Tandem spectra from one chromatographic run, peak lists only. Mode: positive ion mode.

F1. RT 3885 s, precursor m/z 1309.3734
342.009/0.261
864.450/0.293
1023.213/0.165
1024.078/0.302
1104.153/0.133
1132.159/0.319
1168.663/0.198
1208.504/0.188
1211.088/0.136
1222.320/0.156
1249.247/0.201
1250.151/0.171
1259.389/0.410
1260.496/0.190
1261.515/1.000
1274.826/0.318
1292.319/0.608
1292.929/0.407

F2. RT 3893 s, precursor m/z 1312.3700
637.639/0.299
726.661/0.251
836.683/0.241
1065.885/0.276
1118.193/0.339
1150.139/0.312
1196.221/0.351
1198.506/0.374
1212.223/0.380
1224.365/0.242
1238.096/0.460
1247.210/0.400
1250.299/0.333
1254.264/1.000
1258.218/0.279
1277.361/0.252
1294.330/0.582
1304.367/0.449

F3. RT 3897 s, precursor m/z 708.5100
184.072/0.098
185.076/0.029
439.201/0.102
495.264/1.000
551.326/0.985
607.388/0.398
663.450/0.057

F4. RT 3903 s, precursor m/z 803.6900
184.011/1.000
185.014/0.137
186.010/0.035
662.688/0.184
743.708/0.020
759.618/0.037
760.668/0.048
784.833/0.092
785.781/0.203
786.696/0.035

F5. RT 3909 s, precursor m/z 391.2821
113.076/0.283
148.957/0.951
166.970/0.217
261.002/0.210
279.087/1.000
373.256/0.119

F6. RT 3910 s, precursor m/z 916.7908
469.349/0.199
470.430/0.196
551.597/0.143
575.564/0.534
589.491/0.760
591.661/0.370
601.671/0.111
615.526/0.993
616.601/0.113
617.685/0.577
618.622/0.140
851.655/0.206
853.814/0.303
857.656/0.282
871.765/1.000
881.787/0.494
898.970/0.387
899.841/0.326

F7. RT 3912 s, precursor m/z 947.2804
601.700/0.126
653.515/0.103
662.570/0.102
665.582/0.215
667.726/0.187
689.661/0.142
691.657/0.140
785.819/0.096
811.764/0.093
865.859/0.328
883.958/1.000
886.971/0.116
887.742/0.190
888.738/0.177
901.934/0.150
911.588/0.091
928.995/0.243
929.961/0.379

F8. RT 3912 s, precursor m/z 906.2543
149.044/0.523
167.055/0.113
221.083/0.656
225.042/0.467
239.094/0.323
266.998/0.057
281.050/0.377
285.008/0.339
295.102/0.052
299.061/0.514
341.017/0.565
344.975/0.102
355.068/1.000
359.027/0.917
400.983/0.144
415.035/0.179
418.994/0.082
429.087/0.313

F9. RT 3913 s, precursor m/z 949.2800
319.258/0.193
624.644/0.249
637.350/0.298
668.712/0.206
786.006/0.240
837.651/0.273
838.876/0.567
862.218/0.230
864.788/0.546
867.927/0.330
885.739/0.303
889.708/0.226
891.757/0.379
909.046/0.284
914.056/0.219
916.917/0.202
931.062/1.000
931.912/0.936

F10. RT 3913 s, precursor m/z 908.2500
149.044/1.000
167.055/0.223
221.083/0.730
225.042/0.603
239.093/0.368
281.050/0.424
285.008/0.610
299.060/0.534
301.057/0.192
341.016/0.448
342.017/0.197
343.015/0.192
355.068/0.424
356.069/0.219
357.066/0.200
359.027/0.699
360.027/0.341
361.024/0.397

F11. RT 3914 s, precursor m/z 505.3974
281.210/0.104
343.236/0.068
375.294/0.070
401.338/0.074
416.836/0.104
417.483/0.091
418.387/0.069
422.384/0.072
431.457/0.067
445.376/0.174
447.433/0.111
460.380/0.255
462.398/0.062
463.447/0.066
469.529/0.095
487.451/1.000
488.278/0.107
489.220/0.069

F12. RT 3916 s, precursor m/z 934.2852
578.478/0.220
603.528/0.207
605.603/0.273
606.558/0.262
614.682/0.240
631.699/0.244
632.631/0.781
633.499/0.603
635.557/0.285
651.650/0.351
822.632/0.213
859.691/0.263
870.834/0.833
871.811/0.518
873.778/0.270
874.847/0.277
915.861/0.616
916.870/1.000

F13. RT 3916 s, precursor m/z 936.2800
305.948/0.333
356.099/0.117
430.237/0.142
634.447/0.141
635.454/0.174
637.524/0.254
654.546/0.123
683.369/0.390
684.433/0.153
806.606/0.119
833.619/0.200
873.814/0.307
875.896/0.125
878.370/0.117
899.664/0.182
900.631/0.154
917.825/0.773
918.834/1.000

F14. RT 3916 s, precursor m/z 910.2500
149.044/0.833
221.083/0.735
223.079/0.427
225.042/0.518
239.094/0.423
281.050/0.396
285.008/0.355
299.060/0.456
300.060/0.358
301.057/0.396
343.014/0.561
355.068/0.648
356.069/0.562
357.066/1.000
358.066/0.387
359.028/0.562
360.027/0.438
361.024/0.758

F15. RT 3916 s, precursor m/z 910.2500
281.043/0.102
283.047/0.124
341.016/0.142
342.020/0.125
343.111/0.230
344.015/0.115
355.092/0.288
356.085/0.210
357.091/0.419
358.101/0.172
359.108/0.095
429.131/0.406
430.124/0.385
431.117/1.000
432.112/0.428
433.138/0.364
891.812/0.084
893.097/0.142

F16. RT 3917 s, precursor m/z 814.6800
183.989/1.000
184.996/0.099
629.652/0.051
754.699/0.066
755.641/0.038
756.674/0.029
795.762/0.109
796.739/0.191

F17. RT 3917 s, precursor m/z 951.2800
375.322/0.151
436.513/0.214
577.599/0.250
653.335/0.246
703.891/0.161
811.850/0.272
851.824/0.189
866.841/0.303
870.627/0.287
887.979/0.289
888.807/0.227
890.096/0.203
891.795/0.340
893.753/0.190
908.159/0.216
919.818/0.387
933.054/1.000
934.143/0.313

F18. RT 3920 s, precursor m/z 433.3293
85.104/0.277
99.082/0.151
127.026/0.586
141.015/0.603
148.939/0.194
210.925/0.036
275.046/0.884
289.078/1.000
293.096/0.257
307.086/0.248
318.997/0.064
320.855/0.334
322.889/0.240
343.069/0.042
345.053/0.070
414.361/0.038
415.390/0.209
416.296/0.049

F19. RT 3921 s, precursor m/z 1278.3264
281.050/0.306
355.120/1.000
372.109/0.360
421.420/0.314
445.248/0.501
828.709/0.477
870.663/0.404
964.747/0.300
972.037/0.299
1131.903/0.416
1157.357/0.432
1191.232/0.308
1194.461/0.389
1205.367/0.385
1217.414/0.408
1243.139/0.344
1260.854/0.562
1261.709/0.788

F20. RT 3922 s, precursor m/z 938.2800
104.107/0.097
113.941/0.042
146.980/0.080
156.173/0.048
185.916/0.044
265.101/0.050
266.279/0.049
286.929/0.051
305.979/1.000
306.979/0.320
459.068/0.049
547.724/0.048
717.548/0.057
761.588/0.066

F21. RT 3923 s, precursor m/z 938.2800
305.935/0.806
307.059/0.202
639.508/0.195
640.501/0.130
682.029/0.089
686.349/0.093
819.902/0.206
820.961/0.194
835.841/0.183
836.732/0.165
849.946/0.110
877.937/0.263
878.708/0.458
879.761/0.205
901.779/0.187
902.720/0.146
919.781/1.000
920.725/0.809

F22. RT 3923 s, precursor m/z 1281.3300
355.100/0.988
357.232/0.276
371.219/0.258
373.116/0.343
429.014/0.511
430.130/0.268
445.240/0.242
446.190/0.349
674.617/0.234
696.182/0.318
759.610/0.248
899.725/0.260
1029.857/0.339
1078.077/0.235
1177.257/0.302
1193.234/0.249
1221.212/0.595
1263.037/1.000

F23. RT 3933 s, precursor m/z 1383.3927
337.237/0.222
363.330/0.303
863.814/0.197
934.006/0.428
1149.727/0.220
1162.247/1.000
1170.675/0.128
1194.730/0.253
1293.747/0.380
1310.117/0.396
1324.252/0.590
1341.940/0.134
1356.420/0.236
1366.291/0.412

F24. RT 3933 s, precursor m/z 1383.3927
445.098/0.342
938.461/0.940
953.121/0.451
1091.420/0.821
1105.425/0.228
1125.174/0.366
1211.372/0.784
1225.421/0.838
1294.780/0.630
1295.584/0.217
1320.409/0.435
1323.322/0.627
1354.041/0.349
1365.478/1.000

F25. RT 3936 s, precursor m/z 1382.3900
547.636/0.165
785.370/0.160
792.594/0.150
829.873/0.144
927.561/0.206
1068.989/0.209
1099.740/0.384
1134.839/0.194
1259.249/0.179
1280.122/0.245
1322.512/0.598
1324.109/0.469
1334.544/0.153
1345.946/0.368
1350.328/0.366
1352.013/0.199
1353.330/0.298
1364.705/1.000

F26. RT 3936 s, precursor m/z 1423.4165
549.591/0.214
550.619/0.351
577.586/0.218
620.327/0.241
822.753/0.161
823.639/0.194
849.031/0.177
849.757/1.000
850.935/0.184
874.835/0.175
1133.344/0.227
1169.107/0.216
1194.296/0.312
1336.311/0.217
1361.410/0.212
1364.240/0.245
1365.306/0.171
1406.716/0.294

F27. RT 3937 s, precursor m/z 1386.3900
388.352/0.281
572.660/0.538
597.335/0.554
806.618/0.468
1124.329/0.298
1153.328/0.719
1181.940/1.000
1189.201/0.359
1296.379/0.480

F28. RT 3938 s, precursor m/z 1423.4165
548.614/0.185
625.981/0.219
633.353/0.200
812.585/0.401
847.445/0.382
848.589/0.203
850.631/0.485
855.641/0.229
876.641/0.284
1021.004/0.202
1167.833/0.236
1209.914/0.186
1233.779/0.235
1362.208/0.275
1363.292/1.000
1365.310/0.168
1385.490/0.204
1405.515/0.358

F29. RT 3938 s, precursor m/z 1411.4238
423.253/0.341
559.405/0.235
866.748/0.300
894.979/0.407
905.983/0.480
943.763/0.323
1026.167/0.289
1050.748/0.244
1102.732/0.340
1209.063/1.000
1252.387/0.461
1296.037/0.305
1330.210/0.374
1334.291/0.393
1340.388/0.430
1350.309/0.390
1354.407/0.354
1355.192/0.224

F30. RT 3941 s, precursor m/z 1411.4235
561.615/0.409
792.437/0.657
807.962/0.521
999.285/0.567
1022.041/0.689
1181.119/0.358
1192.789/0.349
1196.630/0.544
1224.749/0.414
1232.211/0.728
1263.236/0.581
1297.718/0.568
1334.148/0.985
1337.997/0.465
1351.344/1.000
1368.892/0.355
1375.046/0.522
1393.854/0.311

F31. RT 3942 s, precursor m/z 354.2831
103.058/1.000
175.104/0.716
337.285/0.309

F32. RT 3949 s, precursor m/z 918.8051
575.592/0.346
577.695/0.152
590.620/0.150
591.527/0.547
601.571/0.343
603.679/0.197
616.688/0.217
617.551/0.391
619.621/0.310
637.602/0.163
756.698/0.413
833.682/0.201
855.891/0.436
858.729/0.179
859.764/0.148
872.846/0.354
873.917/1.000
900.754/0.652

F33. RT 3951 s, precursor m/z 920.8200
184.072/1.000
185.076/0.044
266.003/0.026
290.992/0.024
317.207/0.304
318.210/0.102
319.223/0.027
343.223/0.030
637.476/0.145
638.479/0.346
639.496/0.032
640.495/0.069
652.590/0.034
663.489/0.030
664.498/0.044
703.700/0.028
776.587/0.039
844.213/0.025

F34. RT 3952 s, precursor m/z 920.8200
317.384/0.075
573.569/0.039
575.659/0.634
577.599/0.400
593.650/0.060
601.587/0.818
603.615/0.409
619.714/0.073
637.638/0.077
638.680/0.158
640.678/0.042
835.773/0.452
838.863/0.378
839.844/0.160
857.850/1.000
861.691/0.059
875.942/0.058
902.870/0.306

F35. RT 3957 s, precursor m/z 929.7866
630.633/0.330
631.506/0.302
743.759/0.084
810.767/0.121
813.870/0.086
841.719/0.089
856.067/0.122
866.743/0.107
868.023/0.099
869.852/0.482
870.763/0.251
871.893/0.244
883.995/0.096
884.992/0.077
893.922/0.199
895.298/0.096
897.831/0.077
911.981/1.000

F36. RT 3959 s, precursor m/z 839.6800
655.777/0.036
779.004/0.111
779.796/1.000
780.726/0.440

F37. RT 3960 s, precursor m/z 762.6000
184.022/1.000
184.881/0.068
465.487/0.051
489.464/0.076
549.684/0.048
575.569/0.156
577.571/0.237
607.574/0.066
621.629/0.102
638.699/0.023
663.524/0.643
664.463/0.026
702.713/0.021
717.832/0.055
727.809/0.023
743.942/0.028
744.778/0.084
745.711/0.063

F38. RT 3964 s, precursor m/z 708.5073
184.072/0.103
185.076/0.030
439.200/0.034
495.263/0.582
551.326/1.000
607.388/0.653
663.450/0.152

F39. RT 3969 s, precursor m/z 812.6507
184.020/0.107
197.045/0.055
207.920/0.052
605.629/0.039
627.590/1.000
629.702/0.025
671.663/0.042
714.609/0.024
725.629/0.055
752.557/0.111
753.649/0.262
754.716/0.021
777.679/0.040
793.858/0.047
794.834/0.087
795.708/0.197

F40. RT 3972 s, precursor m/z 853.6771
120.966/0.126
162.955/0.081
164.008/0.144
184.072/1.000
185.075/0.137
244.153/0.042
328.291/0.045
334.097/0.046
361.678/0.046
429.456/0.048
503.009/0.044
651.521/0.046
656.495/0.039
670.590/0.059
690.650/0.136
697.077/0.057
712.631/0.174
784.240/0.053

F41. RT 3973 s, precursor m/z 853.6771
184.038/0.085
577.782/0.023
597.064/0.024
597.699/0.049
599.677/0.025
670.759/0.025
711.693/0.038
712.686/0.926
768.682/0.023
793.750/0.055
794.762/1.000
795.884/0.076
809.712/0.025
810.741/0.234
821.808/0.022
835.113/0.057
835.795/0.152
836.724/0.031

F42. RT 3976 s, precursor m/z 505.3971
174.004/0.072
221.064/0.067
255.148/0.065
281.121/0.077
282.124/0.103
283.115/0.150
291.282/0.057
417.369/0.117
421.138/0.062
429.527/0.067
445.346/0.247
447.323/0.157
459.517/0.062
460.402/0.243
469.571/0.079
487.480/1.000
488.564/0.200
497.302/0.066

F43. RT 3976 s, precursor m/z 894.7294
100.112/0.081
124.999/0.033
184.072/1.000
319.224/0.020
613.476/0.028
626.576/0.024
894.716/0.209

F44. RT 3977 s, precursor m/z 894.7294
184.036/0.220
319.258/0.220
549.715/0.316
551.694/0.502
575.616/0.534
577.673/1.000
591.628/0.210
592.630/0.382
593.687/0.287
613.570/0.427
637.642/0.178
639.631/0.440
709.704/0.400
809.736/0.705
835.805/0.269
836.860/0.348
876.965/0.591
877.820/0.270

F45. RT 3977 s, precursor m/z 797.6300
184.014/0.413
197.031/0.830
198.025/0.355
427.174/0.135
600.674/0.192
613.677/0.133
614.766/0.162
647.599/0.117
656.649/0.614
714.712/0.121
715.742/0.167
737.616/0.379
738.679/1.000
764.642/0.265
765.712/0.371
766.762/0.139
778.810/0.129
779.765/0.536

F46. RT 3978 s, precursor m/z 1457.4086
603.859/0.292
824.147/0.224
859.510/0.513
880.685/0.147
885.549/0.957
897.628/0.471
926.269/0.558
1098.995/0.910
1194.095/0.191
1215.915/0.293
1245.094/0.265
1254.158/0.439
1398.430/0.833
1440.592/1.000

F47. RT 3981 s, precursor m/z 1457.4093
513.351/0.487
590.419/0.318
688.394/0.568
750.807/0.461
778.827/0.589
799.706/0.195
873.790/0.181
882.750/0.500
1069.478/0.721
1135.140/0.240
1257.113/0.777
1327.122/0.378
1339.237/0.226
1398.289/0.577
1423.326/1.000
1425.093/0.758
1439.830/0.273

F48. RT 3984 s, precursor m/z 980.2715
149.044/0.737
167.055/0.139
207.030/0.058
221.083/0.793
225.042/0.629
239.094/0.378
281.050/0.845
285.008/0.334
295.103/0.058
299.060/1.000
326.963/0.070
341.016/0.603
344.974/0.191
355.068/0.834
359.027/0.951
400.982/0.116
415.035/0.365
429.086/0.222

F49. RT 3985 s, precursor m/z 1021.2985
478.230/0.112
619.594/0.126
652.130/0.122
714.081/0.155
782.619/0.114
794.684/0.145
835.409/0.115
879.290/0.109
881.869/0.168
882.906/0.215
959.943/0.246
960.975/0.151
961.967/0.211
964.197/0.165
979.137/0.123
986.080/0.160
1003.953/1.000
1005.067/0.877

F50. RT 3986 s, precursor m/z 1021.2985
613.654/0.300
630.753/0.287
641.666/0.367
656.723/0.188
659.784/0.251
660.853/0.231
737.549/0.170
835.650/0.165
837.829/0.224
838.871/0.408
932.776/0.150
933.989/0.337
944.743/0.372
962.013/0.249
962.976/0.178
963.861/0.363
1003.043/1.000
1003.874/0.656

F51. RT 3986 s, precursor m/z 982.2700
149.044/1.000
167.054/0.227
221.083/0.878
225.042/0.629
239.094/0.314
281.050/0.647
282.050/0.266
285.008/0.379
299.060/0.896
301.058/0.250
341.016/0.481
355.068/0.741
356.069/0.320
357.066/0.313
359.027/0.706
360.028/0.307
361.024/0.389
415.034/0.288

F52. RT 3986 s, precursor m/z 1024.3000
267.118/0.071
740.636/0.097
741.771/0.076
798.244/0.058
835.772/0.065
837.908/0.122
838.749/0.059
877.531/0.055
889.117/0.057
936.965/0.063
949.762/0.143
962.002/0.078
964.177/0.111
966.038/0.124
981.291/0.059
989.083/0.098
1006.102/1.000
1007.183/0.325

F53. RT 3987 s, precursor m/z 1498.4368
599.536/0.135
601.730/0.359
617.405/0.098
788.432/0.096
871.703/0.098
874.424/0.123
875.486/0.388
877.651/0.308
879.013/0.208
879.709/0.126
880.704/0.100
897.583/1.000
898.593/0.192
899.620/0.221
903.456/0.356
921.545/0.193
1216.391/0.229
1241.919/0.151

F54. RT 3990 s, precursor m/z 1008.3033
353.222/0.077
355.119/0.114
429.130/0.070
587.782/0.072
628.796/0.066
824.900/0.073
837.562/0.068
877.917/0.067
892.279/0.076
910.922/0.072
947.248/0.128
948.071/0.173
949.879/0.147
951.781/0.086
962.040/0.145
989.961/1.000
991.060/0.277
1002.713/0.064

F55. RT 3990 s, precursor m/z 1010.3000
429.147/0.139
430.298/0.119
630.879/0.115
737.605/0.111
811.920/0.124
858.749/0.189
881.861/0.135
905.038/0.140
916.092/0.110
923.083/0.332
947.840/0.110
948.926/0.135
950.047/0.319
954.213/0.159
964.786/0.203
967.901/0.124
992.024/1.000
993.101/0.214

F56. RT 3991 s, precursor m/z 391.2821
71.102/0.106
148.983/0.990
166.997/0.232
261.153/0.176
279.136/1.000
279.864/0.034
373.373/0.114

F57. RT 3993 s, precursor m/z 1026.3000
772.559/0.078
810.779/0.088
837.771/0.380
838.805/0.380
839.912/0.136
856.824/0.078
938.253/0.096
964.239/0.085
965.152/0.118
966.220/0.288
967.012/0.206
968.173/0.165
968.994/0.119
981.923/0.082
991.006/0.120
1007.971/1.000
1009.003/0.866
1010.155/0.080

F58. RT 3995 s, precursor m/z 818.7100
124.999/0.032
184.072/1.000
185.076/0.197
186.077/0.066

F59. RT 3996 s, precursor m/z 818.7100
184.000/1.000
185.009/0.230
186.012/0.074
677.702/0.022
758.670/0.026
759.646/0.033
775.649/0.021
799.741/0.178
800.781/0.193
818.699/0.245

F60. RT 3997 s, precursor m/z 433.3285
85.114/0.285
99.087/0.138
127.074/0.590
141.048/0.661
149.010/0.208
208.920/0.025
210.928/0.028
275.102/0.927
289.119/1.000
293.172/0.325
307.159/0.278
318.943/0.044
320.919/0.313
322.935/0.200
345.051/0.028
388.334/0.035
415.378/0.204
416.306/0.030

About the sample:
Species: Mus musculus
Mass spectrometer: LTQ Orbitrap Velos
Study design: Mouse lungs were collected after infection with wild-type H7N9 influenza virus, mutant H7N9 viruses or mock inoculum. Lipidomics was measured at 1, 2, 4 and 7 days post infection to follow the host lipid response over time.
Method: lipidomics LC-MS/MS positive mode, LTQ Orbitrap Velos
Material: lung
Time: 1 days
Project: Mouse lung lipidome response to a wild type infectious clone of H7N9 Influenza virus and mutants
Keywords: omics, lipidomics, H7N9
